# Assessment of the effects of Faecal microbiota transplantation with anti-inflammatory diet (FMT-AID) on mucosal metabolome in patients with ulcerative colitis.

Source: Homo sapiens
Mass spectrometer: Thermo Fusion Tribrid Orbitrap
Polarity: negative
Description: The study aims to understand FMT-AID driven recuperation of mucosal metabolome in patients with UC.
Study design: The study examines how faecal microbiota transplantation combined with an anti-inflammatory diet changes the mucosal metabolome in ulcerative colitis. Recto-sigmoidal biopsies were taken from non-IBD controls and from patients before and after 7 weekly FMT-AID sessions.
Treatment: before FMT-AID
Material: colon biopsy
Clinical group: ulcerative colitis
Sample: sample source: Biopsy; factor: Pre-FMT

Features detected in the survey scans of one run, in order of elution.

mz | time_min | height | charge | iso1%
514.894 | 9.52 | 9.9e3 | - | -
176.960 | 9.52 | 8.1e3 | - | -
311.186 | 9.55 | 6.0e4 | - | -
315.181 | 9.55 | 4.8e4 | - | -
416.248 | 9.55 | 1.2e4 | - | -
311.150 | 9.55 | 1.1e4 | - | -
199.134 | 9.55 | 1.1e4 | - | -
100.935 | 9.55 | 8.6e3 | - | -
163.076 | 9.55 | 8.5e3 | - | -
221.155 | 9.58 | 1.0e5 | - | -
377.158 | 9.58 | 8.4e4 | - | -
227.129 | 9.58 | 8.2e4 | - | -
329.153 | 9.58 | 7.5e4 | - | -
514.285 | 9.58 | 5.9e4 | 1 | 36
355.176 | 9.58 | 5.8e4 | - | -
426.226 | 9.58 | 5.5e4 | - | -
173.538 | 9.58 | 5.4e4 | - | -
195.139 | 9.58 | 3.9e4 | - | -
255.079 | 9.58 | 3.8e4 | - | -
211.134 | 9.58 | 2.1e4 | - | -
447.134 | 9.58 | 1.4e4 | - | -
117.925 | 9.58 | 1.1e4 | - | -
440.889 | 9.58 | 1.1e4 | - | -
478.294 | 9.58 | 9.8e3 | - | -
397.260 | 9.61 | 7.5e4 | 1 | 20
213.150 | 9.61 | 6.0e4 | - | -
210.077 | 9.61 | 5.8e4 | - | -
377.233 | 9.61 | 4.7e4 | - | -
337.166 | 9.61 | 3.2e4 | - | -
393.101 | 9.61 | 2.6e4 | - | -
447.166 | 9.61 | 2.4e4 | - | -
146.966 | 9.61 | 1.8e4 | - | -
299.187 | 9.61 | 1.7e4 | - | -
218.963 | 9.61 | 1.6e4 | - | -
339.182 | 9.61 | 1.5e4 | - | -
327.164 | 9.61 | 1.2e4 | - | -
417.073 | 9.61 | 8.7e3 | - | -
373.133 | 9.61 | 8.6e3 | - | -
369.184 | 9.64 | 4.0e4 | - | -
91.013 | 9.64 | 3.5e4 | - | -
325.202 | 9.64 | 3.3e4 | - | -
338.234 | 9.64 | 2.5e4 | - | -
397.206 | 9.64 | 2.3e4 | - | -
551.305 | 9.64 | 1.8e4 | - | -
423.112 | 9.64 | 1.6e4 | - | -
279.160 | 9.64 | 1.5e4 | - | -
371.190 | 9.64 | 1.2e4 | - | -
447.144 | 9.64 | 1.1e4 | - | -
175.078 | 9.64 | 8.7e3 | - | -
130.960 | 9.64 | 8.4e3 | - | -
473.252 | 9.67 | 1.0e5 | - | -
469.227 | 9.67 | 7.2e4 | 1 | 27
784.346 | 9.67 | 6.6e4 | - | -
169.123 | 9.67 | 6.0e4 | - | -
307.192 | 9.67 | 5.8e4 | - | -
333.135 | 9.67 | 1.3e4 | - | -
397.061 | 9.67 | 1.2e4 | - | -
427.230 | 9.67 | 1.1e4 | - | -
622.409 | 9.67 | 9.4e3 | - | -
208.922 | 9.67 | 8.7e3 | - | -
221.082 | 9.67 | 8.7e3 | - | -
458.240 | 9.70 | 1.2e5 | - | -
433.218 | 9.70 | 1.1e5 | - | -
255.121 | 9.70 | 5.0e4 | - | -
255.160 | 9.70 | 2.9e4 | - | -
411.275 | 9.70 | 2.6e4 | - | -
287.187 | 9.70 | 1.8e4 | - | -
415.274 | 9.70 | 1.7e4 | - | -
130.929 | 9.70 | 1.3e4 | - | -
294.954 | 9.70 | 1.1e4 | - | -
213.015 | 9.70 | 1.1e4 | - | -
461.159 | 9.70 | 1.0e4 | - | -
397.187 | 9.73 | 1.1e5 | 1 | 19
425.302 | 9.73 | 9.3e4 | 1 | 22
179.071 | 9.73 | 6.5e4 | - | -
381.265 | 9.73 | 5.0e4 | - | -
259.192 | 9.73 | 3.8e4 | - | -
295.156 | 9.73 | 2.8e4 | - | -
430.317 | 9.73 | 2.3e4 | - | -
511.248 | 9.73 | 1.8e4 | - | -
247.170 | 9.73 | 1.8e4 | - | -
326.234 | 9.73 | 1.6e4 | - | -
329.197 | 9.73 | 1.1e4 | - | -
68.996 | 9.73 | 1.1e4 | - | -
229.181 | 9.76 | 3.1e4 | - | -
357.265 | 9.76 | 2.7e4 | - | -
307.155 | 9.76 | 1.7e4 | - | -
257.140 | 9.76 | 1.1e4 | - | -
243.947 | 9.79 | 9.8e3 | - | -
535.266 | 9.82 | 8.5e4 | - | -
351.181 | 9.82 | 4.0e4 | - | -
435.273 | 9.82 | 3.6e4 | - | -
112.988 | 9.82 | 9.5e3 | - | -
215.165 | 9.85 | 1.1e5 | - | -
267.124 | 9.85 | 9.3e4 | - | -
249.113 | 9.85 | 3.4e4 | - | -
90.994 | 9.85 | 3.0e4 | - | -
359.223 | 9.85 | 2.5e4 | - | -
525.281 | 9.85 | 1.6e4 | - | -
173.118 | 9.85 | 1.5e4 | - | -
348.218 | 9.88 | 1.2e5 | - | -
222.077 | 9.88 | 6.7e4 | - | -
522.191 | 9.88 | 4.0e4 | - | -
451.245 | 9.88 | 3.7e4 | - | -
311.186 | 9.88 | 3.6e4 | - | -
568.362 | 9.88 | 2.5e4 | - | -
295.112 | 9.88 | 1.9e4 | - | -
180.030 | 9.88 | 8.4e3 | - | -
257.176 | 9.91 | 8.9e4 | - | -
241.145 | 9.91 | 6.6e4 | - | -
146.923 | 9.91 | 6.0e4 | - | -
334.210 | 9.91 | 5.9e4 | - | -
374.328 | 9.91 | 5.3e4 | - | -
469.365 | 9.91 | 5.0e4 | - | -
365.140 | 9.91 | 3.1e4 | - | -
501.391 | 9.91 | 2.3e4 | - | -
499.293 | 9.91 | 1.7e4 | - | -
159.947 | 9.91 | 1.4e4 | - | -
574.423 | 9.91 | 1.4e4 | - | -
148.939 | 9.91 | 1.3e4 | - | -
112.999 | 9.91 | 1.3e4 | - | -
124.040 | 9.91 | 1.2e4 | - | -
413.201 | 9.91 | 1.1e4 | - | -
281.176 | 9.91 | 1.1e4 | - | -
241.181 | 9.94 | 5.5e4 | - | -
383.242 | 9.94 | 4.6e4 | - | -
194.924 | 9.94 | 4.4e4 | - | -
391.270 | 9.94 | 4.3e4 | - | -
303.233 | 9.94 | 3.0e4 | - | -
313.079 | 9.94 | 2.1e4 | - | -
325.196 | 9.94 | 2.1e4 | - | -
238.072 | 9.94 | 2.0e4 | - | -
399.221 | 9.94 | 1.7e4 | - | -
403.210 | 9.94 | 1.6e4 | - | -
269.176 | 9.94 | 1.3e4 | - | -
243.197 | 9.97 | 8.3e4 | - | -
334.091 | 9.97 | 8.2e4 | - | -
379.156 | 9.97 | 7.4e4 | 1 | 18
393.172 | 9.97 | 7.0e4 | 1 | 20
201.150 | 9.97 | 6.2e4 | - | -
343.213 | 9.97 | 3.6e4 | - | -
287.223 | 9.97 | 3.5e4 | - | -
226.966 | 9.97 | 2.5e4 | - | -
376.985 | 9.97 | 2.1e4 | - | -
102.933 | 9.97 | 2.0e4 | - | -
193.100 | 9.97 | 1.8e4 | - | -
355.167 | 9.97 | 1.5e4 | - | -
336.160 | 9.97 | 1.5e4 | - | -
502.284 | 9.97 | 1.3e4 | - | -
353.180 | 9.97 | 1.2e4 | - | -
572.291 | 9.97 | 1.0e4 | - | -
242.176 | 9.97 | 1.0e4 | - | -
894.549 | 9.97 | 9.9e3 | - | -
471.242 | 10.00 | 8.6e4 | - | -
361.238 | 10.00 | 6.4e4 | 1 | 23
534.357 | 10.00 | 5.0e4 | 1 | 33
407.188 | 10.00 | 3.7e4 | - | -
157.087 | 10.00 | 2.3e4 | - | -
399.148 | 10.00 | 1.7e4 | - | -
300.255 | 10.00 | 1.7e4 | - | -
477.282 | 10.00 | 1.6e4 | - | -
101.941 | 10.00 | 1.5e4 | - | -
544.267 | 10.00 | 1.2e4 | - | -
553.321 | 10.00 | 1.1e4 | - | -
407.257 | 10.00 | 9.8e3 | - | -
215.165 | 10.03 | 9.2e4 | - | -
330.762 | 10.03 | 7.7e4 | - | -
599.501 | 10.03 | 6.2e4 | - | -
255.233 | 10.03 | 5.2e4 | - | -
498.290 | 10.03 | 5.0e4 | - | -
309.207 | 10.03 | 4.2e4 | - | -
489.261 | 10.03 | 4.0e4 | - | -
375.185 | 10.03 | 3.9e4 | - | -
339.166 | 10.03 | 2.4e4 | - | -
369.174 | 10.03 | 2.3e4 | - | -
457.245 | 10.03 | 2.2e4 | - | -
299.160 | 10.03 | 1.6e4 | - | -
130.929 | 10.03 | 1.5e4 | - | -
349.215 | 10.03 | 1.2e4 | - | -
140.035 | 10.03 | 1.1e4 | - | -
118.933 | 10.03 | 9.2e3 | - | -
390.265 | 10.03 | 8.4e3 | - | -
380.281 | 10.06 | 6.4e4 | - | -
264.088 | 10.06 | 4.9e4 | - | -
383.176 | 10.06 | 2.6e4 | - | -
207.012 | 10.06 | 2.6e4 | - | -
302.634 | 10.06 | 2.5e4 | - | -
381.226 | 10.06 | 2.2e4 | - | -
304.123 | 10.06 | 1.5e4 | - | -
495.333 | 10.06 | 1.3e4 | - | -
437.291 | 10.09 | 1.0e5 | 1 | 26
539.279 | 10.09 | 4.9e4 | - | -
470.324 | 10.09 | 4.1e4 | - | -
239.165 | 10.09 | 2.9e4 | - | -
215.129 | 10.09 | 1.2e4 | - | -
178.977 | 10.09 | 9.8e3 | - | -
271.192 | 10.12 | 8.2e4 | - | -
367.192 | 10.12 | 4.7e4 | - | -
341.207 | 10.12 | 3.7e4 | - | -
365.270 | 10.12 | 3.7e4 | - | -
91.013 | 10.12 | 3.4e4 | - | -
283.192 | 10.12 | 2.6e4 | - | -
309.153 | 10.12 | 2.5e4 | - | -
138.020 | 10.12 | 1.4e4 | - | -
399.185 | 10.12 | 1.3e4 | - | -
142.929 | 10.12 | 1.0e4 | - | -
247.170 | 10.15 | 1.1e5 | - | -
668.457 | 10.15 | 8.2e4 | 1 | 53
391.285 | 10.15 | 5.9e4 | - | -
483.333 | 10.15 | 5.6e4 | - | -
389.237 | 10.15 | 4.9e4 | - | -
239.068 | 10.15 | 3.6e4 | - | -
255.197 | 10.15 | 2.3e4 | - | -
197.041 | 10.15 | 1.6e4 | - | -
430.318 | 10.15 | 1.4e4 | - | -
255.160 | 10.15 | 1.3e4 | - | -
575.482 | 10.15 | 1.1e4 | - | -
477.322 | 10.15 | 9.8e3 | - | -
645.340 | 10.18 | 8.7e4 | 1 | 35
267.197 | 10.18 | 4.5e4 | - | -
540.354 | 10.18 | 4.0e4 | - | -
257.212 | 10.18 | 3.8e4 | - | -
470.349 | 10.18 | 3.7e4 | 1 | 32
405.286 | 10.18 | 2.6e4 | - | -
600.504 | 10.18 | 2.4e4 | - | -
88.040 | 10.18 | 1.1e4 | - | -
572.482 | 10.21 | 9.1e4 | 1 | 45
402.359 | 10.21 | 8.6e4 | - | -
414.323 | 10.21 | 5.2e4 | - | -
313.176 | 10.21 | 4.5e4 | - | -
91.005 | 10.21 | 4.2e4 | - | -
347.200 | 10.21 | 2.0e4 | - | -
377.210 | 10.21 | 1.7e4 | - | -
557.289 | 10.21 | 1.4e4 | - | -
670.474 | 10.21 | 1.4e4 | - | -
431.221 | 10.21 | 1.2e4 | - | -
339.212 | 10.21 | 1.1e4 | - | -
422.230 | 10.21 | 1.1e4 | - | -
441.249 | 10.23 | 1.1e5 | 1 | 19
328.162 | 10.23 | 5.4e4 | 2 | 42
553.295 | 10.23 | 3.0e4 | - | -
341.180 | 10.23 | 2.6e4 | - | -
472.246 | 10.23 | 2.4e4 | - | -
484.337 | 10.23 | 2.3e4 | - | -
417.229 | 10.23 | 1.6e4 | - | -
325.248 | 10.23 | 1.4e4 | - | -
207.103 | 10.23 | 1.2e4 | - | -
145.087 | 10.23 | 1.1e4 | - | -
606.275 | 10.23 | 1.1e4 | - | -
229.181 | 10.26 | 3.1e4 | - | -
415.226 | 10.26 | 2.8e4 | - | -
412.307 | 10.26 | 2.3e4 | - | -
369.228 | 10.26 | 1.7e4 | - | -
355.195 | 10.26 | 1.5e4 | - | -
311.229 | 10.26 | 1.4e4 | - | -
323.223 | 10.26 | 1.2e4 | - | -
305.212 | 10.29 | 8.8e4 | - | -
309.175 | 10.29 | 7.8e4 | 1 | 15
385.200 | 10.29 | 5.6e4 | - | -
477.250 | 10.29 | 5.1e4 | - | -
585.530 | 10.29 | 3.7e4 | - | -
580.495 | 10.29 | 3.7e4 | 1 | 43
325.196 | 10.29 | 2.4e4 | - | -
325.121 | 10.29 | 1.5e4 | - | -
356.979 | 10.29 | 1.4e4 | - | -
533.288 | 10.29 | 1.3e4 | - | -
379.217 | 10.29 | 1.0e4 | - | -
325.202 | 10.29 | 8.8e3 | - | -
112.999 | 10.29 | 8.6e3 | - | -
447.252 | 10.29 | 7.4e3 | - | -
231.932 | 10.32 | 1.0e5 | - | -
293.179 | 10.32 | 9.8e4 | - | -
285.207 | 10.32 | 7.4e4 | - | -
383.223 | 10.32 | 7.2e4 | - | -
497.349 | 10.32 | 4.9e4 | - | -
353.216 | 10.32 | 4.7e4 | 1 | 28
323.169 | 10.32 | 3.4e4 | - | -
804.571 | 10.32 | 3.2e4 | 1 | 41
337.184 | 10.32 | 3.1e4 | - | -
626.537 | 10.32 | 2.8e4 | 1 | 41
870.549 | 10.32 | 2.1e4 | - | -
297.208 | 10.32 | 1.7e4 | - | -
555.273 | 10.32 | 1.3e4 | - | -
339.188 | 10.32 | 1.2e4 | - | -
608.526 | 10.32 | 1.0e4 | - | -
371.190 | 10.32 | 1.0e4 | - | -
154.974 | 10.32 | 1.0e4 | - | -
775.598 | 10.32 | 8.5e3 | - | -
140.035 | 10.32 | 8.2e3 | - | -
377.273 | 10.35 | 5.2e4 | 1 | 20
173.539 | 10.35 | 4.0e4 | - | -
325.173 | 10.35 | 2.1e4 | - | -
418.245 | 10.35 | 2.1e4 | - | -
171.103 | 10.35 | 1.9e4 | - | -
291.160 | 10.38 | 8.3e4 | 1 | 20
589.350 | 10.38 | 6.7e4 | - | -
435.275 | 10.38 | 6.1e4 | - | -
417.286 | 10.38 | 1.4e4 | - | -
184.916 | 10.38 | 1.0e4 | - | -
112.988 | 10.38 | 9.7e3 | - | -
416.281 | 10.38 | 9.0e3 | - | -
389.270 | 10.41 | 8.1e4 | - | -
408.312 | 10.41 | 5.1e4 | - | -
511.375 | 10.41 | 3.7e4 | - | -
339.215 | 10.41 | 2.9e4 | - | -
341.234 | 10.41 | 2.8e4 | - | -
305.189 | 10.41 | 1.7e4 | - | -
536.299 | 10.41 | 1.6e4 | - | -
506.325 | 10.41 | 9.9e3 | - | -
376.156 | 10.44 | 7.5e4 | - | -
435.359 | 10.44 | 5.9e4 | - | -
331.205 | 10.44 | 3.0e4 | - | -
381.265 | 10.44 | 2.3e4 | - | -
311.180 | 10.44 | 2.0e4 | - | -
341.270 | 10.44 | 1.9e4 | - | -
343.286 | 10.44 | 1.6e4 | - | -
287.223 | 10.44 | 1.5e4 | - | -
100.935 | 10.44 | 1.1e4 | - | -
483.319 | 10.47 | 1.1e5 | - | -
301.217 | 10.47 | 7.7e4 | - | -
416.338 | 10.47 | 7.1e4 | - | -
856.741 | 10.47 | 2.8e4 | - | -
319.166 | 10.47 | 2.6e4 | - | -
443.226 | 10.47 | 1.4e4 | - | -
355.205 | 10.50 | 5.7e4 | - | -
378.242 | 10.50 | 2.9e4 | - | -
357.202 | 10.50 | 1.5e4 | - | -
363.254 | 10.50 | 1.4e4 | - | -
180.030 | 10.50 | 9.2e3 | - | -
743.413 | 10.53 | 1.1e5 | 1 | 44
243.197 | 10.53 | 9.2e4 | - | -
173.538 | 10.53 | 4.3e4 | - | -
91.013 | 10.53 | 2.4e4 | - | -
175.078 | 10.53 | 9.7e3 | - | -
246.075 | 10.53 | 9.7e3 | - | -
138.056 | 10.53 | 9.6e3 | - | -
68.996 | 10.53 | 9.4e3 | - | -
520.377 | 10.56 | 2.6e4 | - | -
299.223 | 10.56 | 2.3e4 | - | -
283.228 | 10.56 | 2.3e4 | - | -
323.172 | 10.59 | 1.2e5 | - | -
365.231 | 10.59 | 8.3e4 | - | -
305.176 | 10.59 | 7.3e4 | 1 | 16
653.345 | 10.59 | 7.0e4 | - | -
315.197 | 10.59 | 5.9e4 | - | -
586.315 | 10.59 | 4.0e4 | - | -
90.994 | 10.59 | 3.0e4 | - | -
422.328 | 10.59 | 2.1e4 | - | -
815.554 | 10.59 | 1.9e4 | - | -
397.169 | 10.59 | 1.2e4 | - | -
850.561 | 10.59 | 1.2e4 | - | -
179.071 | 10.59 | 7.8e3 | - | -
285.244 | 10.62 | 6.1e4 | - | -
437.309 | 10.62 | 3.1e4 | - | -
550.315 | 10.62 | 9.3e3 | - | -
427.262 | 10.65 | 1.2e5 | - | -
416.338 | 10.65 | 7.2e4 | - | -
360.161 | 10.65 | 5.3e4 | - | -
521.244 | 10.65 | 3.9e4 | - | -
527.260 | 10.65 | 3.3e4 | 1 | 43
389.231 | 10.65 | 2.1e4 | - | -
371.255 | 10.65 | 1.7e4 | - | -
264.837 | 10.65 | 1.7e4 | - | -
329.270 | 10.68 | 1.3e4 | - | -
481.354 | 10.71 | 5.2e4 | 1 | 31
606.303 | 10.71 | 3.0e4 | - | -
542.313 | 10.71 | 2.8e4 | - | -
353.180 | 10.71 | 1.0e4 | - | -
88.040 | 10.71 | 8.3e3 | - | -
355.260 | 10.74 | 5.9e4 | - | -
518.250 | 10.74 | 2.7e4 | - | -
333.184 | 10.74 | 2.2e4 | - | -
249.153 | 10.74 | 2.1e4 | - | -
568.266 | 10.77 | 7.8e4 | 1 | 29
243.197 | 10.77 | 4.8e4 | - | -
395.244 | 10.77 | 4.7e4 | - | -
284.223 | 10.77 | 4.6e4 | - | -
397.227 | 10.77 | 2.2e4 | - | -
239.060 | 10.77 | 1.8e4 | - | -
403.262 | 10.77 | 1.5e4 | - | -
311.109 | 10.77 | 1.3e4 | - | -
810.530 | 10.77 | 1.2e4 | - | -
100.935 | 10.77 | 1.2e4 | - | -
371.190 | 10.77 | 1.1e4 | - | -
805.580 | 10.77 | 1.0e4 | - | -
242.176 | 10.77 | 8.6e3 | - | -
760.514 | 10.77 | 8.1e3 | - | -
100.922 | 10.77 | 7.9e3 | - | -
408.252 | 10.80 | 8.3e4 | - | -
317.212 | 10.80 | 6.2e4 | - | -
173.539 | 10.80 | 6.1e4 | - | -
545.276 | 10.80 | 3.9e4 | - | -
367.231 | 10.80 | 2.5e4 | - | -
407.257 | 10.80 | 1.6e4 | - | -
355.159 | 10.80 | 1.6e4 | - | -
566.347 | 10.80 | 1.4e4 | - | -
515.305 | 10.80 | 1.2e4 | - | -
608.526 | 10.80 | 1.1e4 | - | -
800.545 | 10.80 | 1.1e4 | - | -
311.259 | 10.80 | 1.1e4 | - | -
